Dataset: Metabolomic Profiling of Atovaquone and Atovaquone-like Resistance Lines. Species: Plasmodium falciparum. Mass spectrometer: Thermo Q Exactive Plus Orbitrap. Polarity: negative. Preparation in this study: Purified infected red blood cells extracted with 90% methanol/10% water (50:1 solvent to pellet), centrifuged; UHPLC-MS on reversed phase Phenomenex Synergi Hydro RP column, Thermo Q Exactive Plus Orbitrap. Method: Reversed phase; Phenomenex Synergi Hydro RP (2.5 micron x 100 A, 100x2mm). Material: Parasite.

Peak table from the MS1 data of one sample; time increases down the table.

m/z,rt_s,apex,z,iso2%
309.040,825,5.0e4,-,-
320.206,825,4.8e4,-,-
125.061,826,1.6e5,-,-
302.234,826,1.0e5,-,-
272.140,826,5.4e4,-,-
229.072,826,5.4e4,-,-
402.995,827,8.1e4,-,-
172.062,827,5.8e4,-,-
169.087,828,2.9e5,-,-
188.093,828,2.6e5,-,-
275.202,828,6.1e4,-,-
116.043,829,1.4e5,-,-
279.046,829,5.8e4,-,-
247.119,831,1.2e5,-,-
183.114,831,9.3e4,-,-
226.181,831,8.5e4,-,-
125.024,831,5.9e4,-,-
119.035,831,5.4e4,-,-
293.101,831,4.8e4,-,-
112.040,832,2.9e5,-,-
174.908,832,1.2e5,-,-
192.139,832,5.6e4,-,-
300.254,832,5.4e4,-,-
162.893,832,2.8e5,-,-
191.020,832,2.6e5,-,-
293.045,832,2.1e5,-,-
159.894,832,1.8e5,-,-
198.992,832,1.7e5,-,-
204.904,832,1.6e5,-,-
198.905,832,1.1e5,-,-
177.040,832,9.9e4,-,-
171.030,832,8.1e4,-,-
160.889,832,7.5e4,-,-
131.994,832,7.1e4,-,-
175.025,832,6.6e4,-,-
200.904,832,6.6e4,-,-
208.937,832,4.9e4,-,-
268.192,833,9.6e4,-,-
163.890,833,7.7e4,-,-
175.910,833,6.6e4,-,-
178.911,833,6.5e4,-,-
566.123,834,1.1e5,-,-
201.904,834,1.1e5,-,-
173.909,834,1.1e5,-,-
332.190,834,8.6e4,-,-
116.983,834,6.4e4,-,-
160.893,834,2.0e5,-,-
176.909,834,1.8e5,-,-
156.895,834,1.8e5,-,-
253.047,834,1.7e5,-,-
162.888,834,1.3e5,-,-
161.894,834,1.3e5,-,-
381.232,834,9.6e4,-,-
166.891,834,7.3e4,-,-
240.871,834,6.8e4,-,-
203.905,834,6.8e4,-,-
137.061,834,6.4e4,-,-
119.035,834,6.1e4,-,-
225.161,834,5.7e4,-,-
417.322,834,5.3e4,-,-
245.030,835,2.2e5,-,-
164.889,835,1.7e5,-,-
166.966,835,1.6e5,-,-
164.895,835,1.1e5,-,-
202.903,835,1.1e5,-,-
170.910,835,1.0e5,-,-
293.039,835,9.1e4,-,-
183.066,835,8.7e4,-,-
282.948,835,7.1e4,-,-
172.909,835,6.7e4,-,-
238.891,835,6.4e4,-,-
265.106,835,5.8e4,-,-
369.025,835,5.7e4,-,-
204.900,835,5.2e4,-,-
336.859,835,5.1e4,-,-
275.021,835,4.9e4,-,-
231.051,835,4.7e4,-,-
200.945,835,2.1e5,-,-
236.106,835,1.2e5,-,-
161.889,835,1.2e5,-,-
158.893,835,1.1e5,-,-
158.890,835,1.0e5,-,-
120.994,835,9.5e4,-,-
254.949,835,9.3e4,-,-
206.900,835,7.8e4,-,-
206.906,835,6.8e4,-,-
276.931,835,6.2e4,-,-
333.132,835,5.8e4,-,-
205.072,836,1.7e5,-,-
217.035,836,1.5e5,-,-
187.025,836,1.1e5,-,-
267.085,836,5.4e4,-,-
213.030,836,4.8e4,-,-
203.901,836,4.6e4,-,-
223.059,837,1.5e5,-,-
213.113,837,1.1e5,-,-
319.078,837,6.2e4,-,-
155.091,837,5.0e4,-,-
173.009,838,8.8e4,-,-
154.966,839,2.0e5,-,-
